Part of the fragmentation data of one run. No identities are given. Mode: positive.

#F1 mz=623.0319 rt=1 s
strong (>30%): 623.032 540.003 477.983
medium (5-30%): 558.013 475.988 393.961 455.979 413.967 415.965 541.006

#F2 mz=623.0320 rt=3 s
strong (>30%): 623.032 540.003 477.984 558.013
medium (5-30%): 475.988 455.980 393.959 415.963 413.967 331.939

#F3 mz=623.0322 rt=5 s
strong (>30%): 623.032 540.003 477.983 558.013
medium (5-30%): 475.987 393.960 455.979 413.966 415.963 331.938

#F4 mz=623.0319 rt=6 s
strong (>30%): 623.032 540.003 477.983
medium (5-30%): 558.013 393.960 475.987 455.980 415.964 413.967 331.939

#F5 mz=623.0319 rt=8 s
strong (>30%): 623.032 540.003 477.983 558.015
medium (5-30%): 393.960 475.987 455.980 415.962 413.967 541.005

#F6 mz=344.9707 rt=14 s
strong (>30%): 104.948 261.010
medium (5-30%): 262.011 262.960 263.007 98.930 276.987 277.990 155.048 175.088

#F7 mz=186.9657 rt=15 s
strong (>30%): 120.976 119.980 138.990 137.994 101.965 102.962 118.978
medium (5-30%): 136.993 100.964 111.962

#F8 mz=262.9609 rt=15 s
strong (>30%): 118.978 136.992 179.009 100.964
medium (5-30%): 98.930 160.997 116.945 119.979 142.982 134.958

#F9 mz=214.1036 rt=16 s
strong (>30%): 155.047 127.047 98.015
medium (5-30%): 84.991 112.992 214.104 156.049 98.930
weak (<5%): 128.051 70.013

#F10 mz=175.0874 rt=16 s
strong (>30%): 70.013 98.930 116.944
medium (5-30%): 130.057 134.960 118.978 152.977 72.030 170.995 136.995

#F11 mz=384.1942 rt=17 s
strong (>30%): 301.170 320.162 244.143 155.047 143.045 171.044 86.012 129.063 101.026 70.013

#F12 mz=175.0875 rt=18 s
strong (>30%): 110.029 70.013 98.930 116.945 134.959 84.033 72.029
medium (5-30%): 156.043 86.049 152.975

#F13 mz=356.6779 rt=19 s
strong (>30%): 329.179 129.063 175.088
medium (5-30%): 356.678 84.032 255.124 272.152 312.150 330.181 155.048

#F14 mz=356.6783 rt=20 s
strong (>30%): 329.179 129.064 175.088
medium (5-30%): 356.679 84.033 255.123 312.151 272.152 330.181 127.047

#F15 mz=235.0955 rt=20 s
strong (>30%): 110.029 235.096
medium (5-30%): 162.069 146.024 70.013 82.004 83.012 154.039 98.930 217.084

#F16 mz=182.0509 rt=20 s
strong (>30%): 91.007 119.008 136.038 123.004 95.003
medium (5-30%): 118.978 84.032 136.992 107.006 100.964

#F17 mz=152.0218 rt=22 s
strong (>30%): 134.993 109.992
medium (5-30%): 152.022 70.013 82.016 127.047 128.006 135.995 106.993 134.008

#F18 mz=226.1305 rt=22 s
strong (>30%): 125.031 209.102 154.039
medium (5-30%): 181.104 70.013 84.032 210.106 153.031 126.035 112.033

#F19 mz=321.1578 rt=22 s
strong (>30%): 255.124 312.151 127.047 70.013 155.047 175.088 249.124 141.065
medium (5-30%): 117.025 272.152

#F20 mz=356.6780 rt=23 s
strong (>30%): 329.179 129.063 175.088
medium (5-30%): 84.032 356.679 289.053 127.047 155.048 255.124 312.150

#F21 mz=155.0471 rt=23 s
strong (>30%): 155.047 70.013 82.016 127.047
medium (5-30%): 84.992 99.046
weak (<5%): 98.015 153.031 83.022 110.019

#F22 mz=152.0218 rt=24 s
strong (>30%): 134.992 70.013 109.992 82.017 152.022
medium (5-30%): 127.047 128.008 84.991 106.992 134.008

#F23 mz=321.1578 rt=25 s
strong (>30%): 255.124 312.151 127.047 70.013 155.047 175.088 249.124 141.066
medium (5-30%): 117.025 158.059

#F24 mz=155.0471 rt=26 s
strong (>30%): 155.047 70.013 127.047 82.016
medium (5-30%): 99.047 84.991 90.902 132.921 153.033 98.015

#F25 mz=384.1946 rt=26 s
strong (>30%): 320.162 301.170 244.143 171.045 143.045 86.012 101.027 155.047 127.047
medium (5-30%): 320.664

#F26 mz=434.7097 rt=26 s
strong (>30%): 427.233 244.106 70.013 197.074 171.044 214.102 86.012 313.141 141.065 169.065

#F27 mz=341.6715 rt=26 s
strong (>30%): 329.178 255.123 127.047 155.047 70.013 175.088
medium (5-30%): 312.151 278.130 272.152 330.182

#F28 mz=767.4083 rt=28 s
strong (>30%): 767.408 639.346
medium (5-30%): 301.170 640.349 469.271 244.143 396.177
weak (<5%): 339.153 526.295 524.242

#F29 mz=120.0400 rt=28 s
strong (>30%): 103.010 91.007
medium (5-30%): 105.001 120.040 118.024 76.988 102.002 104.013 95.003 80.984

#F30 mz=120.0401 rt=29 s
strong (>30%): 103.010 91.007
medium (5-30%): 105.001 104.013 120.039 102.002 95.003 76.988 118.024
weak (<5%): 80.001

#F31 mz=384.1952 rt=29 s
strong (>30%): 320.161 301.170 244.143 171.045 155.047 86.012 101.026 143.045 127.047 372.213

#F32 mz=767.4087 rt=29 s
strong (>30%): 767.408 639.347
medium (5-30%): 301.171 640.349 469.271 396.178 244.144
weak (<5%): 524.241 526.293 339.153

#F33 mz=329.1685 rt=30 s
strong (>30%): 120.040 166.054 127.047
medium (5-30%): 155.047 70.013 169.102 149.024
weak (<5%): 121.044 131.011 173.061

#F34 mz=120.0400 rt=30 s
strong (>30%): 103.010 91.007
medium (5-30%): 105.001 120.039 76.989 118.026 102.003 95.004 104.014 92.009

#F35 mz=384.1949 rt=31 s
strong (>30%): 320.162 301.170 244.143 171.045 155.047 143.045 86.012 101.026 127.047 372.213

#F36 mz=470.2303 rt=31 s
strong (>30%): 455.230 147.041 427.233 361.672 197.075 315.150 70.013 171.045 214.103 313.141

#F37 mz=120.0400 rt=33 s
strong (>30%): 103.010 91.007 105.000
medium (5-30%): 120.041 95.004 118.022 104.013 76.989 102.003 92.011

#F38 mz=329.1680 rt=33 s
strong (>30%): 127.047 120.040 155.047 70.013 166.054
medium (5-30%): 173.060 169.101 129.064 84.032 175.085

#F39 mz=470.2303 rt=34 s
strong (>30%): 455.230 147.041 427.232 361.671 197.075 70.013 171.045 313.141 315.151 214.102

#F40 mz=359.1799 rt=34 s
strong (>30%): 189.058 86.012
medium (5-30%): 143.082 86.048 190.061
weak (<5%): 171.045 129.063 127.048 143.045 87.015

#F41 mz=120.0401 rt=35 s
strong (>30%): 103.010 91.007
medium (5-30%): 120.041 76.988 118.024 104.012 105.002 117.019
weak (<5%): 95.003 102.001

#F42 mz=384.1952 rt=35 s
strong (>30%): 320.162 244.144 301.170 101.026 171.045 143.045 155.047 86.012 127.047 372.212

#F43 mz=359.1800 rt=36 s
strong (>30%): 189.058 86.012
medium (5-30%): 143.082 86.048 190.061
weak (<5%): 144.085 171.044 129.063 143.045 87.016

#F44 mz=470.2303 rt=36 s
strong (>30%): 455.229 147.041 427.232 361.671 70.013 197.075 171.045 315.151 226.095 313.141

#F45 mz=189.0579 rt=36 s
strong (>30%): 86.012 86.049 67.996
medium (5-30%): 84.033 110.027 120.039 70.012 103.012 130.049 143.035

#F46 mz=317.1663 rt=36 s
strong (>30%): 143.082 86.048
medium (5-30%): 171.081 147.041 144.086
weak (<5%): 110.029 149.024 143.045 171.043 84.032

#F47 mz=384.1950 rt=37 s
strong (>30%): 301.170 320.162 244.143 171.045 101.026 86.012 155.048 143.045 127.048 70.013

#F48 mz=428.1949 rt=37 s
strong (>30%): 189.058 159.043 329.179
medium (5-30%): 141.029 171.081 187.042 255.124 278.131 102.011 155.047

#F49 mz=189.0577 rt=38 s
strong (>30%): 86.012
medium (5-30%): 67.996 86.049 84.033 70.013 120.038 140.973
weak (<5%): 189.055 130.046 103.010

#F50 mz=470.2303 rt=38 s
strong (>30%): 455.228 226.094 147.041 427.233 70.013 197.075 214.102 361.671 155.047 171.045

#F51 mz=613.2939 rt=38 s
strong (>30%): 244.107 613.294 485.230 301.134 155.047 226.094
medium (5-30%): 370.161 242.091 189.058 352.148

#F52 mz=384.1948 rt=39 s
strong (>30%): 301.170 244.142 320.160 101.026 155.047 127.048 171.044 129.063 143.045 70.013

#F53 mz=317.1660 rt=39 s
strong (>30%): 143.082 86.048
medium (5-30%): 149.026 110.029 171.080 70.013 129.063 145.061 84.032 104.990

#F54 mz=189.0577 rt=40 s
strong (>30%): 86.012
medium (5-30%): 67.996 86.047 70.013 120.040 84.033 158.056
weak (<5%): 189.057 156.041 100.901

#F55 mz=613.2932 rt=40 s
strong (>30%): 244.107 613.294 485.230 301.133 226.094 155.047
medium (5-30%): 242.091 370.160 352.148 127.047

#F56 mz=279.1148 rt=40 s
strong (>30%): 136.038
medium (5-30%): 116.029 119.008 91.008 98.931 120.040 70.013 137.042 127.048
weak (<5%): 116.944

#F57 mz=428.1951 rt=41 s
strong (>30%): 159.043 189.058 329.178 187.042 141.029 155.047 255.123 127.047 278.128 102.010

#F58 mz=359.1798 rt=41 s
strong (>30%): 189.058 86.012
medium (5-30%): 143.082 86.048 190.061
weak (<5%): 129.063 171.045 70.013 144.084 127.047

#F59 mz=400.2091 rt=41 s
strong (>30%): 155.047 127.047 244.107 129.064 226.095 141.066 70.013
medium (5-30%): 169.065 301.134 169.102

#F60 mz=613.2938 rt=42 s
strong (>30%): 244.107 613.295 485.230 301.134 155.048 226.094 242.091
medium (5-30%): 189.058 224.078 127.048

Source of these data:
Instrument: impact HD
Preparation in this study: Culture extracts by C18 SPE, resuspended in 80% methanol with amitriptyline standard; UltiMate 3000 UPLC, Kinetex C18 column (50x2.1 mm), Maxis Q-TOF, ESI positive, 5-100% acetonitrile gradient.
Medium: DSMZ medium 514
Extract: methanol
Setting: growth temperature 30 C
Run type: medium control
Data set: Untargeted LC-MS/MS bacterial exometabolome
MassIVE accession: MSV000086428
